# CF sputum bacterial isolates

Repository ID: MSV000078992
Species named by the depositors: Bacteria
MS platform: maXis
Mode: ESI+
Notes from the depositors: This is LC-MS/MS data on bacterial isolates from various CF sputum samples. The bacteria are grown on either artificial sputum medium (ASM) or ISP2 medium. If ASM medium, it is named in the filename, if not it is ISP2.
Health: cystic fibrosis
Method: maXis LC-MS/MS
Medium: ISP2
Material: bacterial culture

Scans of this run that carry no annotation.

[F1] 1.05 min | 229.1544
m/e	112.993	116.063	118.081	155.869	158.003	161.951	170.961	194.986	224.986
Height	42	100	42	9	29	50	32	34	30

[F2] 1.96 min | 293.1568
m/e	112.081	127.988	134.957	136.065	147.033	147.120	153.073	156.860	158.922	160.968	163.027	176.957	219.160	231.025	233.961	249.180
Height	55	39	59	51	100	39	47	33	57	50	39	23	52	54	49	35

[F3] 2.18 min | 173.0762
m/e	120.947	134.971	138.943	138.971	152.947	154.937	156.954	157.082	159.085	160.043	162.933
Height	58	55	100	44	51	49	28	53	48	55	42

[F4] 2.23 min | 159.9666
m/e	53.962	95.002	97.960	97.981	100.925	118.057	131.969	139.974	141.973	148.092	158.088
Height	26	56	100	9	24	63	63	33	40	70	57

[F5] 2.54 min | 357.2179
m/e	110.064	118.076	129.104	132.060	134.036	137.070	141.099	147.055	169.093	176.986	187.135	189.034	197.117	216.139	218.122	226.056	227.134	243.124	244.156	245.170	248.161	258.147	263.129	268.087	270.117	276.157	280.112	296.868	298.100	313.111	315.120	335.169	341.162	353.165	355.172	355.292
Height	37	42	59	47	43	40	45	42	54	38	40	43	43	39	40	44	44	38	41	37	51	45	43	43	49	100	45	43	43	44	48	45	50	51	39	41

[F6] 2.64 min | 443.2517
m/e	129.132	136.069	148.055	149.065	179.001	186.135	191.116	213.094	217.114	218.075	244.168	249.215	260.001	272.163	280.189	282.085	320.184	328.191	328.693	338.134	341.261	344.204	348.184	353.206	359.207	386.224	398.746	405.212	409.223	410.713	425.731	428.737	436.217	441.247	441.295	443.252
Height	43	43	35	38	46	40	37	46	45	47	39	38	59	35	38	48	38	100	38	48	38	35	46	47	52	42	36	38	40	40	45	42	35	36	57	45

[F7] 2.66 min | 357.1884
m/e	102.050	114.098	116.070	131.110	132.124	136.071	145.079	156.074	157.101	162.968	185.091	201.118	203.076	212.091	213.115	215.134	220.925	243.134	254.999	255.154	259.104	260.136	261.167	265.077	267.105	272.134	276.022	276.153	276.720	291.060	295.147	304.875	310.858	311.199	314.189	344.168
Height	43	29	35	28	23	23	24	34	28	24	31	23	25	26	25	42	25	30	24	24	31	24	24	49	48	24	33	100	25	24	28	32	26	27	33	25

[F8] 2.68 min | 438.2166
m/e	128.931	140.045	174.126	176.153	185.083	199.106	215.135	247.130	258.167	271.145	275.100	276.156	277.157	283.117	290.029	295.137	318.091	323.200	326.837	343.205	347.119	354.966	357.186	372.184	381.990	403.407	405.228	412.183	416.183	416.252	422.883	427.235	429.887	435.196	435.262	436.716
Height	40	37	31	36	30	31	31	33	31	35	31	100	33	38	33	31	32	29	38	33	31	30	43	33	48	35	30	34	38	29	30	35	31	46	31	33

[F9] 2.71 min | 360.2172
m/e	91.968	114.089	119.075	120.075	130.046	132.092	138.083	147.050	156.120	171.109	172.943	183.107	191.117	196.049	197.129	206.100	216.901	238.121	242.132	244.136	260.171	265.082	266.090	267.094	271.079	272.043	276.167	280.045	291.056	292.061	297.153	321.068	331.214	335.180	335.209	342.236
Height	35	50	40	38	46	46	43	41	39	36	37	35	41	41	38	54	43	37	33	69	33	42	36	41	37	50	43	35	37	44	44	35	100	38	46	32

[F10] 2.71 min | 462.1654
m/e	76.877	120.037	129.088	137.047	143.108	162.058	166.077	171.072	172.084	175.093	194.076	198.047	198.102	201.115	210.090	215.132	225.037	229.135	231.058	232.130	243.127	264.092	265.075	267.104	311.223	332.885	345.216	352.186	364.220	365.710	368.653	372.149	372.683	377.144	395.241	435.216
Height	60	79	59	58	51	64	50	68	53	63	62	100	67	51	66	51	53	52	52	53	52	63	54	55	52	51	63	62	54	64	75	72	62	71	55	53

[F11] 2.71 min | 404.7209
m/e	63.932	110.068	136.065	143.113	147.103	168.119	171.145	173.082	179.144	182.077	191.017	197.116	213.065	228.161	240.157	242.061	251.159	263.132	271.177	274.098	276.114	277.156	281.152	294.023	303.130	310.171	312.199	317.793	321.089	323.191	327.063	333.092	350.172	350.739	352.208	396.254
Height	48	47	40	43	42	50	46	70	42	51	47	55	39	41	47	45	48	45	39	45	42	44	40	39	79	42	43	51	40	100	52	52	64	39	80	51

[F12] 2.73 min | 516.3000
m/e	129.098	159.105	171.104	187.162	192.097	200.092	201.135	212.093	226.151	228.076	230.103	231.167	240.180	244.130	245.113	247.133	270.189	272.154	318.023	327.130	334.168	355.160	357.180	371.182	385.172	388.142	389.436	398.213	400.193	401.252	426.137	457.696	498.408	501.220	503.824	514.259
Height	56	49	50	49	49	51	48	68	65	64	47	57	63	60	56	52	63	58	55	56	54	56	100	52	48	57	50	47	50	56	66	50	58	48	55	72

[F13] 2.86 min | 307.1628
m/e	114.093	120.071	129.104	131.122	147.122	160.960	162.086	169.960	170.056	173.093	177.052	186.113	192.099	195.072	199.151	201.118	211.088	213.100	217.046	220.110	225.086	237.097	251.165	263.068	263.116	265.062	267.104	278.053	281.125	287.078	291.898	292.116	293.065	296.091	302.098	305.163
Height	89	44	87	37	100	36	43	34	39	44	37	41	59	38	34	34	35	49	34	53	56	50	37	45	52	43	33	37	54	36	42	52	49	33	33	37

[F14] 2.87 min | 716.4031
m/e	136.071	199.991	203.047	214.109	226.948	234.123	280.152	298.210	352.220	369.242	372.115	377.233	441.234	449.236	462.664	466.176	483.201	495.268	496.895	511.318	520.024	585.290	630.115	630.314	631.204	633.285	636.273	638.734	648.850	651.737	660.293	682.631	704.315	713.405	714.112	716.409
Height	45	43	40	40	38	48	39	41	44	40	38	37	48	45	56	48	53	53	41	43	40	40	52	42	40	56	51	40	54	42	49	100	53	48	44	73

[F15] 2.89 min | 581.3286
m/e	110.062	137.066	144.024	168.057	170.023	171.073	187.064	212.096	265.082	274.121	279.141	281.112	292.068	302.085	314.203	321.050	326.696	337.170	353.169	409.182	411.185	419.220	424.729	425.221	437.244	445.067	446.218	451.195	478.482	486.255	491.168	494.711	523.237	539.324	542.670	564.300
Height	43	37	38	42	39	40	38	44	39	43	37	38	48	39	43	42	46	46	43	44	46	39	41	37	41	45	49	43	42	38	39	46	37	40	37	100

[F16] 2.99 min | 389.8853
m/e	96.992	130.076	133.091	141.092	144.083	159.108	170.108	181.096	211.141	215.132	216.090	223.136	230.154	232.925	233.067	240.124	260.072	267.104	279.041	284.146	297.122	299.145	303.143	315.163	319.095	336.128	337.413	343.208	368.138	372.187	381.212	381.705	382.125	384.259	387.268	388.146
Height	44	42	46	43	53	49	42	46	55	48	47	44	47	49	53	64	45	46	43	49	50	44	54	46	52	51	44	44	49	44	100	46	43	58	42	44

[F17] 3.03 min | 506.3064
m/e	52.949	126.049	145.040	147.120	155.081	159.103	161.092	169.126	173.116	179.038	186.089	195.109	202.118	203.104	213.117	217.092	219.148	224.041	241.121	245.073	266.178	270.117	277.186	281.005	297.191	300.120	307.193	310.173	311.183	321.071	355.704	356.831	426.166	444.156	456.684	459.209
Height	24	24	28	24	32	28	23	22	27	24	35	30	24	23	53	27	25	27	28	23	30	31	28	25	24	26	23	100	47	24	26	37	24	24	24	33

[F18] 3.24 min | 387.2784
m/e	114.042	121.079	125.052	127.064	141.102	149.157	155.118	167.091	173.129	178.115	178.995	179.043	179.115	183.139	196.127	201.119	202.871	205.124	206.127	207.124	211.043	211.121	217.042	221.091	227.038	228.116	244.124	246.118	252.131	255.126	268.967	280.086	294.887	295.297	317.017	321.125
Height	9	12	9	8	9	11	8	8	10	15	10	8	9	9	9	10	10	100	9	8	11	10	8	8	11	10	9	9	9	10	10	9	10	14	8	8

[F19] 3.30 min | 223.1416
m/e	97.981	100.044	111.963	121.131	131.079	136.011	152.041	161.099	170.049	175.056	179.055	180.070	192.039	192.975	194.068	197.063	207.047	209.007	209.111
Height	15	19	18	20	16	19	25	13	15	6	100	23	15	11	22	21	19	16	14

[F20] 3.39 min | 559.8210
m/e	87.977	159.064	173.074	218.139	269.172	273.074	274.163	284.115	325.177	360.192	361.196	372.238	375.072	389.837	391.237	393.238	393.696	413.148	430.687	434.494	442.167	443.221	449.725	454.696	481.306	499.692	501.990	507.246	534.800	536.748	545.328	552.811	553.779	555.325	555.996	557.351
Height	23	24	29	47	27	26	38	24	25	100	35	24	23	28	26	26	26	28	31	25	29	27	29	32	29	26	25	28	28	25	25	27	23	27	37	28

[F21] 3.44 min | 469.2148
m/e	98.055	115.086	120.083	123.037	136.069	137.071	157.106	159.090	175.075	195.108	200.138	204.092	205.094	205.262	237.128	240.134	251.134	265.076	265.115	267.094	268.113	276.118	276.935	279.174	296.098	305.678	312.102	313.101	318.951	321.071	325.683	327.110	344.160	390.879	413.205	425.214
Height	62	43	71	57	52	69	47	51	45	58	49	50	47	51	58	63	61	46	52	50	55	51	49	49	47	50	64	100	45	44	48	45	53	44	49	50

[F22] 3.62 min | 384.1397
m/e	109.100	115.894	156.135	160.088	165.047	174.089	181.059	201.118	205.128	211.082	211.144	212.085	212.122	222.754	223.081	223.116	224.084	229.066	238.143	248.204	299.090	337.084	348.113	359.252	366.110	366.167	369.108	369.196	371.823	384.137
Height	25	21	32	18	21	30	25	15	26	63	5	7	5	12	100	3	39	20	26	23	16	25	32	25	10	22	17	26	15	41

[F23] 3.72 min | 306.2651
m/e	99.037	101.947	113.052	132.095	134.004	135.040	146.110	154.153	156.168	157.044	160.983	162.933	183.027	192.006	200.193	201.212	201.833	211.098	215.114	220.131	223.994	241.020	244.221	258.903	258.983	261.139
Height	28	13	27	29	30	25	45	30	30	23	23	21	30	31	47	10	12	27	33	24	10	27	100	22	5	32

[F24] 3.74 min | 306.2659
m/e	91.047	95.078	102.082	103.087	109.019	113.019	123.157	126.064	132.095	134.101	135.047	145.182	146.113	147.113	149.099	156.168	157.176	169.940	178.113	182.183	184.205	198.002	200.196	201.207	210.035	214.913	221.914	244.221	244.250	245.222	250.917	275.946	280.076	286.314	288.253	303.220
Height	9	6	13	9	6	7	8	5	42	9	9	8	29	6	7	32	6	6	6	8	9	8	27	6	7	6	6	100	8	29	8	8	7	7	6	6

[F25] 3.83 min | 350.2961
m/e	93.011	132.093	137.092	143.078	146.109	153.051	153.125	171.016	188.081	199.171	238.104	244.225	268.061	279.843	282.873	288.244	289.348	291.729	292.906	293.008	303.106
Height	48	49	44	29	47	40	55	47	45	37	55	100	47	15	19	40	19	21	37	36	36

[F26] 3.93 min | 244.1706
m/e	113.050	119.008	156.982	159.061	160.030	160.065	172.069	173.968	184.070	185.075	186.086	187.103	188.228	190.166	198.083
Height	16	21	18	100	5	19	54	11	18	11	14	10	9	25	13

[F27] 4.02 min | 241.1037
m/e	90.949	105.919	113.954	118.930	137.020	146.092	148.997	156.074	158.059	159.060	163.020	166.863	167.056	168.073	169.070	172.075	174.996	184.070	185.077	186.084	193.069	195.048	196.065	202.060	223.057	223.078	224.063	238.027
Height	21	18	11	10	17	11	14	16	13	100	16	15	10	13	9	16	13	21	12	13	9	14	20	6	14	20	16	9

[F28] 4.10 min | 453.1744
m/e	133.079	145.067	214.042	234.110	286.141	288.283	293.181	304.139	305.031	314.073	341.342	358.110	368.096	377.059	378.157	378.250	411.205	414.042	415.035	421.121	424.053	429.087	429.982	434.225	451.216	451.250	451.300
Height	56	53	70	60	92	45	59	23	68	95	22	40	64	70	75	45	100	48	60	56	47	68	58	60	47	53	66

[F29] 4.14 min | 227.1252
m/e	55.086	61.977	83.883	91.041	98.006	103.031	109.000	125.034	128.047	129.041	130.033	152.046	153.042	160.073	168.072	170.051	171.048	174.176	177.967	178.997	179.055	180.060	181.060	181.134	187.844	192.989	196.959	197.034	197.065	198.064	207.052	208.052	209.056	211.112
Height	3	3	3	5	4	2	4	3	4	4	3	7	3	3	2	2	6	2	3	3	100	22	3	3	2	3	4	3	10	3	8	2	2	3

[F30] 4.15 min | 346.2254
m/e	110.118	116.061	157.861	158.003	158.103	174.064	181.833	224.909	227.942	230.004	230.135	230.224	230.780	230.877	231.144	232.767	233.745	233.922	247.018	260.946	260.971	262.117	282.074	285.180	286.198	289.092	291.182	301.155	304.066	311.150	327.024	327.107	328.880	329.172	331.128	344.105
Height	6	22	5	13	17	22	16	19	29	20	100	7	13	10	56	13	12	12	19	15	18	18	10	24	81	42	13	13	21	14	18	26	21	12	22	25

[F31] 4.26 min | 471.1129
m/e	91.049	99.888	128.967	165.058	206.078	226.218	227.018	229.163	241.094	245.173	247.045	247.212	248.047	262.140	263.059	265.057	297.130	308.960	313.115	327.100	337.004	343.143	349.002	353.117	356.036	356.077	358.981	392.967	394.072	426.964
Height	18	20	5	25	17	14	15	10	11	18	100	8	18	21	15	16	15	17	8	9	8	14	17	13	18	14	24	15	13	12

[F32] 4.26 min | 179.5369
m/e	45.950	98.968	113.958	118.932	120.078	122.055	123.033	124.987	127.997	128.058	140.033	143.986	150.014	152.049	159.022	159.091	161.997
Height	27	9	23	12	10	22	21	5	26	17	18	13	15	17	100	20	24

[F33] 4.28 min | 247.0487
m/e	98.050	102.082	102.100	106.080	131.052	159.062	160.064	161.072	170.932	173.075	173.106	179.054	188.127	203.025	204.078	208.203	228.224	234.120	245.163
Height	37	35	11	35	32	46	100	52	33	24	28	43	35	43	23	30	38	35	70

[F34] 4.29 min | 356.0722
m/e	123.035	174.052	181.072	191.885	192.928	201.124	207.051	211.138	211.980	215.021	225.061	226.065	227.068	237.026	238.057	244.032	247.040	253.040	255.043	257.049	262.043	269.023	273.048	274.059	277.210	291.083	307.096	313.196	317.035	327.024	331.113	337.117	339.218	340.219	354.236	354.352
Height	24	18	17	21	18	27	74	25	16	19	31	38	28	21	18	25	19	100	30	19	23	19	33	25	17	19	19	21	18	19	21	21	18	20	18	18

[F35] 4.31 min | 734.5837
m/e	156.982	159.088	173.098	177.055	184.069	184.159	219.146	227.177	243.932	245.068	258.125	261.123	268.152	269.016	342.877	357.197	426.902	431.048	437.191	438.198	452.951	460.874	497.162	505.009	514.821	526.785	534.291	551.826	571.164	628.115	633.572	655.630	716.327	716.887	722.758	732.483
Height	17	22	26	20	100	25	23	22	28	20	18	29	22	22	19	28	19	20	47	22	37	19	19	22	31	25	29	24	23	26	17	20	32	26	23	20

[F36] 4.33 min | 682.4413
m/e	145.089	193.077	205.861	212.891	219.187	268.224	270.975	291.977	292.222	299.060	299.966	305.167	305.950	323.086	325.688	344.404	349.746	354.790	389.171	391.218	394.302	426.417	435.176	437.191	438.195	440.190	441.294	527.288	533.887	535.230	551.088	552.747	566.267	590.941	628.130	632.411
Height	4	5	5	7	5	12	5	5	7	6	6	5	4	6	4	5	5	4	4	5	5	5	6	100	37	5	5	6	5	7	6	4	5	6	6	4

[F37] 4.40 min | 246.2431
m/e	86.896	86.911	92.054	104.059	106.078	117.994	132.076	136.076	136.952	145.093	145.160	146.056	158.051	159.063	160.030	160.065	160.910	161.068	161.155	161.190	162.040	166.855	172.070	173.074	174.089	174.107	184.068	186.088	186.181	187.885	194.928	203.070	212.099	218.940	244.165	244.224
Height	12	9	16	5	13	8	12	13	12	15	5	13	14	100	15	16	13	11	8	6	9	9	47	14	12	7	14	11	6	11	14	13	14	7	64	8

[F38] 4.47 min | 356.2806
m/e	131.999	134.089	173.074	181.134	238.881	261.924	268.064	277.883	282.107	285.012	306.238	314.203	318.862	322.957	324.159	338.086	338.196	338.339	356.276
Height	23	26	30	13	41	40	28	43	23	18	23	15	21	17	28	22	21	26	100

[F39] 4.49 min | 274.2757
m/e	59.064	77.948	97.935	100.065	102.085	106.077	106.893	126.833	129.933	130.058	144.033	151.105	159.062	160.066	160.101	172.074	173.074	175.056	183.808	188.092	197.051	210.953	210.974	211.098	212.241	233.140	237.021	254.240	256.128	256.260	257.263	258.135	272.195	274.277
Height	19	39	14	33	25	82	18	18	29	23	28	18	74	29	19	50	5	27	27	14	22	26	14	11	28	17	19	27	27	29	22	25	100	89

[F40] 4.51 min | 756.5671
m/e	102.920	173.116	184.069	185.067	187.092	288.151	340.276	343.168	365.110	369.307	379.044	436.180	437.183	451.212	456.166	525.155	528.809	542.563	552.498	561.782	562.929	573.481	581.072	608.053	617.192	621.158	628.294	660.841	661.746	662.540	674.981	688.335	697.458	697.516	698.489	713.762
Height	14	18	100	11	15	12	25	13	12	14	12	11	34	15	12	12	16	26	18	22	12	12	16	21	17	11	14	15	12	14	17	26	14	14	17	14
